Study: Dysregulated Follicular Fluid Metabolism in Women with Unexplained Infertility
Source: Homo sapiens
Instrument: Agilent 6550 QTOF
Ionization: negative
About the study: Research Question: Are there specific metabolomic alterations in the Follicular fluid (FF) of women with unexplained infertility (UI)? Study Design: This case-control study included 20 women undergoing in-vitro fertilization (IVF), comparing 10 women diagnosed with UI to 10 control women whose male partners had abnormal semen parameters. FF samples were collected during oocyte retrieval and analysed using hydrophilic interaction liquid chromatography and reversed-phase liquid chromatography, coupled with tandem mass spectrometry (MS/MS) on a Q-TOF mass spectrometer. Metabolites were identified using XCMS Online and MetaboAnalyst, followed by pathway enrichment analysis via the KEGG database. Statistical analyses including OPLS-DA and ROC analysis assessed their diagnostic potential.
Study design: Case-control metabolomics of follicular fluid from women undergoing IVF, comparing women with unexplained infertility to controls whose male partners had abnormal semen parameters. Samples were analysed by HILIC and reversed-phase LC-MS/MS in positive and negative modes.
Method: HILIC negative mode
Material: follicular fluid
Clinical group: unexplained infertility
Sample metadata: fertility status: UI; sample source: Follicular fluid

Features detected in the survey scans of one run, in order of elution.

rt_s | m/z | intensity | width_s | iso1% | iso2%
963 | 342.0852 | 7.9e2 | 23 | - | -
963 | 573.2658 | 5.5e2 | 40 | - | -
963 | 533.1137 | 4.2e2 | 28 | - | -
963 | 390.9769 | 3.8e2 | 24 | - | -
963 | 140.0318 | 3.7e2 | 46 | - | -
963 | 388.0794 | 3.0e2 | 9 | - | -
964 | 223.0410 | 2.1e3 | 35 | - | -
964 | 201.0364 | 1.6e3 | 20 | - | -
964 | 179.0311 | 1.1e3 | 26 | - | -
964 | 411.0707 | 7.4e2 | 39 | - | -
964 | 391.0916 | 5.9e2 | 9 | - | -
964 | 529.2423 | 5.9e2 | 45 | - | -
964 | 436.0658 | 5.5e2 | 23 | - | -
964 | 477.1166 | 3.5e2 | 11 | - | -
965 | 296.0746 | 8.4e2 | 64 | - | -
965 | 149.0378 | 7.3e2 | 26 | - | -
965 | 535.1007 | 7.2e2 | 14 | - | -
965 | 423.0819 | 5.0e2 | 21 | - | -
965 | 212.9651 | 4.8e2 | 30 | - | -
965 | 443.0905 | 4.3e2 | 33 | - | -
965 | 362.1336 | 4.2e2 | 8 | - | -
965 | 261.8864 | 4.1e2 | 47 | - | -
965 | 134.9726 | 4.0e2 | 12 | - | -
966 | 341.0818 | 3.6e3 | 26 | - | -
966 | 223.8346 | 2.0e3 | 79 | - | -
966 | 131.0314 | 1.2e3 | 40 | - | -
966 | 415.1000 | 1.0e3 | 38 | - | -
966 | 416.1173 | 9.9e2 | 29 | - | -
966 | 441.0965 | 6.7e2 | 38 | - | -
966 | 650.0667 | 3.6e2 | 19 | - | -
966 | 123.8985 | 2.7e2 | 17 | - | -
967 | 331.0618 | 3.1e3 | 112 | 18 | -
967 | 499.1225 | 2.6e3 | 17 | 22 | -
967 | 173.0055 | 2.1e3 | 75 | - | -
967 | 101.0215 | 9.8e2 | 42 | - | -
967 | 258.8139 | 8.1e2 | 82 | - | -
967 | 210.9694 | 8.0e2 | 63 | - | -
967 | 377.0731 | 6.6e2 | 26 | - | -
967 | 317.0877 | 6.0e2 | 34 | - | -
967 | 189.0183 | 5.9e2 | 35 | - | -
